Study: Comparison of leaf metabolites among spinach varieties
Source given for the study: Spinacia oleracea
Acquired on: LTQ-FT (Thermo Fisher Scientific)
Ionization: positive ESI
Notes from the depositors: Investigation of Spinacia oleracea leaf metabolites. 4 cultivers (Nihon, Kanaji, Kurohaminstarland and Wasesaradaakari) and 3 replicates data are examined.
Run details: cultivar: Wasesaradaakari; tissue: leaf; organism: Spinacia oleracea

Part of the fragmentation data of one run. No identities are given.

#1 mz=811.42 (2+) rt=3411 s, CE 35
**INTENSE [> 33 %]** 680.29 736.74 737.52
**MODERATE [8–33 %]** 666.29 680.99 722.96 788.53 793.64 1164.45 1165.51 1222.50
**FAINT [≤ 8 %]** 667.02 728.11 801.88 994.36 995.49 1065.46 1066.41 1166.53 1221.51

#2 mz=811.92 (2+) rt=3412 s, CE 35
**INTENSE [> 33 %]** 680.79 737.23
**MODERATE [8–33 %]** 666.61 680.16 681.45 723.55 736.43 737.99 788.93 794.10 1165.55 1166.60
**FAINT [≤ 8 %]** 308.09 667.37 722.83 728.64 787.94 795.11 802.69 995.48 1066.42 1067.48 1164.53 1222.56 1223.62

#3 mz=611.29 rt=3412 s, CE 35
**INTENSE [> 33 %]** 397.19 398.25 399.32 449.16 450.16 579.24
**MODERATE [8–33 %]** 195.14 196.22 366.21 367.21 369.25 436.26 437.20 438.20 448.16
**FAINT [≤ 8 %]** 236.26 237.20 365.27 368.42 370.28 538.35 557.21 578.33 593.34 594.34

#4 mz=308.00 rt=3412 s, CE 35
**INTENSE [> 33 %]** 244.06 265.92 280.02
**MODERATE [8–33 %]** 174.98 202.02 209.19 245.15
**FAINT [≤ 8 %]** 208.10 238.03

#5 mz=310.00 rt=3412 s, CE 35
**INTENSE [> 33 %]** 246.08 267.91 282.00
**MODERATE [8–33 %]** 202.02 204.10 244.19 246.99
**FAINT [≤ 8 %]** 175.12 176.97 208.07 209.11 210.15 239.94 245.07

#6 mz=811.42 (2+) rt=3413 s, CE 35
**INTENSE [> 33 %]** 680.31 736.73
**MODERATE [8–33 %]** 666.16 722.85 737.47 788.30 788.97 793.65 1164.54 1165.52 1222.62
**FAINT [≤ 8 %]** 308.18 666.94 727.85 728.63 802.12 995.40 1065.47 1066.50 1166.54 1221.48

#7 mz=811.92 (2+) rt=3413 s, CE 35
**INTENSE [> 33 %]** 680.93 737.14
**MODERATE [8–33 %]** 666.80 680.12 723.53 737.94 788.78 794.01 1165.49 1166.58
**FAINT [≤ 8 %]** 666.18 722.76 728.21 789.46 995.43 1066.51 1067.48 1164.50 1222.56 1223.55

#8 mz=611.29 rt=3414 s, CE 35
**INTENSE [> 33 %]** 398.24 399.33 449.26 450.20 579.29
**MODERATE [8–33 %]** 195.08 366.17 367.18 397.20 437.23 438.20 448.22
**FAINT [≤ 8 %]** 196.17 197.21 236.19 237.20 365.19 368.25 369.25 370.22 435.23 436.18 566.17 578.37 593.17 594.32

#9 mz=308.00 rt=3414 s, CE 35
**INTENSE [> 33 %]** 244.06 265.98 280.03
**MODERATE [8–33 %]** 202.09 245.12
**FAINT [≤ 8 %]** 174.99 180.17 208.15 209.19

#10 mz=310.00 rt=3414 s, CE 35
**INTENSE [> 33 %]** 246.05 267.94 282.03
**MODERATE [8–33 %]** 202.01 203.98 244.06
**FAINT [≤ 8 %]** 177.08 208.17 209.19 211.21 245.02 247.09

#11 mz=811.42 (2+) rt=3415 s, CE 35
**INTENSE [> 33 %]** 680.60 736.97
**MODERATE [8–33 %]** 666.18 679.97 722.77 736.27 788.50 793.69 1164.48 1165.51 1222.56
**FAINT [≤ 8 %]** 308.22 666.94 723.44 727.74 728.42 737.89 787.85 794.44 995.45 1065.37 1066.44 1166.49 1221.57

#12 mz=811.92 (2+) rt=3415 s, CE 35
**INTENSE [> 33 %]** 680.83 737.12
**MODERATE [8–33 %]** 666.26 680.17 723.53 737.93 788.99 794.44 1166.55
**FAINT [≤ 8 %]** 666.99 681.49 722.58 728.51 793.68 1066.49 1067.48 1164.59 1165.55 1167.62 1222.60 1223.50

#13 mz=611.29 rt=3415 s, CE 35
**INTENSE [> 33 %]** 397.24 398.24 399.19 449.21 450.26 579.41
**MODERATE [8–33 %]** 195.12 196.16 365.27 366.19 367.17 369.22 370.31 437.31 438.21 448.26 578.79
**FAINT [≤ 8 %]** 236.24 237.17 368.19 436.46 593.32

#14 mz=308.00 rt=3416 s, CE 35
**INTENSE [> 33 %]** 244.06 265.96 279.98
**MODERATE [8–33 %]** 175.07 202.03 208.12 209.15 245.11
**FAINT [≤ 8 %]** 180.16 238.10

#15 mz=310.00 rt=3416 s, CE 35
**INTENSE [> 33 %]** 246.02 267.98 281.99
**MODERATE [8–33 %]** 202.02 204.19 209.15 244.09
**FAINT [≤ 8 %]** 177.03 203.56 208.07 211.23 239.99 245.07 247.03

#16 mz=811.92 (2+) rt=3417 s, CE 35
**INTENSE [> 33 %]** 680.93 737.14
**MODERATE [8–33 %]** 667.03 680.16 723.21 737.93 788.97 794.04 1165.47 1166.46
**FAINT [≤ 8 %]** 666.25 728.21 1066.54 1067.53 1222.63 1223.56

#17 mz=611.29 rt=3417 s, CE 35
**INTENSE [> 33 %]** 397.20 398.20 399.22 449.17 450.26 579.19
**MODERATE [8–33 %]** 195.18 367.28 370.14 437.12 438.20 448.16
**FAINT [≤ 8 %]** 175.25 196.14 197.16 224.29 236.16 237.25 365.20 366.18 368.25 369.25 436.19 566.29 577.92 593.32 594.26

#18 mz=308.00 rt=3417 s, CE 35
**INTENSE [> 33 %]** 244.05 265.97 280.08
**MODERATE [8–33 %]** 175.12 202.13 208.12 209.20 245.11

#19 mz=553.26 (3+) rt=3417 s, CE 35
**INTENSE [> 33 %]** 541.73 575.40 631.99 690.44
**MODERATE [8–33 %]** 425.67 451.50 457.05 467.86 473.69 481.28 494.66 510.47 519.86 528.42 529.38 532.11 533.39 534.01 538.42 547.35 566.85 583.33 621.91 630.76 632.84 667.89 676.32 677.09 680.47 681.61 691.41 701.52 724.66 733.12 733.84 821.10

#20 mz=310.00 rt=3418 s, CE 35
**INTENSE [> 33 %]** 246.06 268.00 282.07
**MODERATE [8–33 %]** 202.08 204.01 244.07 247.14
**FAINT [≤ 8 %]** 177.13 208.21 209.11 210.12 211.17 239.95 245.35

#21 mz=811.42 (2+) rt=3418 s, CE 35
**INTENSE [> 33 %]** 680.19 736.90
**MODERATE [8–33 %]** 666.45 680.92 722.79 788.29 793.65 1165.49
**FAINT [≤ 8 %]** 665.75 723.40 727.99 788.94 1065.38 1066.47 1164.48 1166.53 1221.57 1222.47

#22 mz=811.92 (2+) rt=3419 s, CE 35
**INTENSE [> 33 %]** 680.95 737.13
**MODERATE [8–33 %]** 666.69 680.17 723.60 737.93 788.82 1165.47 1166.49
**FAINT [≤ 8 %]** 722.84 728.14 789.49 793.65 794.43 802.55 1066.42 1067.45 1164.43 1222.67 1223.62

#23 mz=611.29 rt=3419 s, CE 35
**INTENSE [> 33 %]** 397.19 398.27 399.31 449.21 450.17
**MODERATE [8–33 %]** 195.18 366.27 367.27 370.31 437.24 438.23 448.26 578.73 579.35
**FAINT [≤ 8 %]** 174.27 196.24 197.17 236.16 237.33 238.26 368.40 369.26 435.56 436.33 562.24 593.24 594.23

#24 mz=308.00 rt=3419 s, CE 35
**INTENSE [> 33 %]** 244.05 266.00 280.06
**MODERATE [8–33 %]** 175.09 202.00 208.08 209.22 245.13
**FAINT [≤ 8 %]** 180.22

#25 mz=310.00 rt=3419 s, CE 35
**INTENSE [> 33 %]** 246.10 268.00 282.06
**MODERATE [8–33 %]** 202.02 204.06 244.10 245.35 247.14
**FAINT [≤ 8 %]** 177.05 208.15 209.13 210.18

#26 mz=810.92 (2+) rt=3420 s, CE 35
**INTENSE [> 33 %]** 680.03 736.54
**MODERATE [8–33 %]** 665.82 722.58 788.01 792.98 1164.49 1165.49 1221.58
**FAINT [≤ 8 %]** 666.57 680.93 727.66 737.41 793.92 994.41 1065.46 1066.45 1222.56

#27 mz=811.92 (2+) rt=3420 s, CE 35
**INTENSE [> 33 %]** 680.95 736.70 737.44
**MODERATE [8–33 %]** 666.94 680.23 722.86 723.58 788.78 794.09 1165.57 1166.52
**FAINT [≤ 8 %]** 666.12 728.28 728.99 789.44 802.51 996.41 1065.42 1066.50 1067.51 1164.53 1167.59 1222.49 1223.54

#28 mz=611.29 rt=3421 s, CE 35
**INTENSE [> 33 %]** 397.24 398.25 399.31 449.15 450.21 579.26
**MODERATE [8–33 %]** 195.21 366.24 367.24 369.27 370.26 437.35 438.24 448.17
**FAINT [≤ 8 %]** 196.33 197.25 236.23 237.19 365.25 368.22 406.32 435.24 436.32 593.28 594.16

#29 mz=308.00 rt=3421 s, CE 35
**INTENSE [> 33 %]** 244.08 265.92 280.05
**MODERATE [8–33 %]** 175.10 202.08 209.08 245.12
**FAINT [≤ 8 %]** 208.11 237.97

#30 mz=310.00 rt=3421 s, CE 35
**INTENSE [> 33 %]** 246.04 268.04 281.96
**MODERATE [8–33 %]** 202.07 204.09 244.09
**FAINT [≤ 8 %]** 175.14 177.08 208.17 209.10 239.98 245.10 247.16
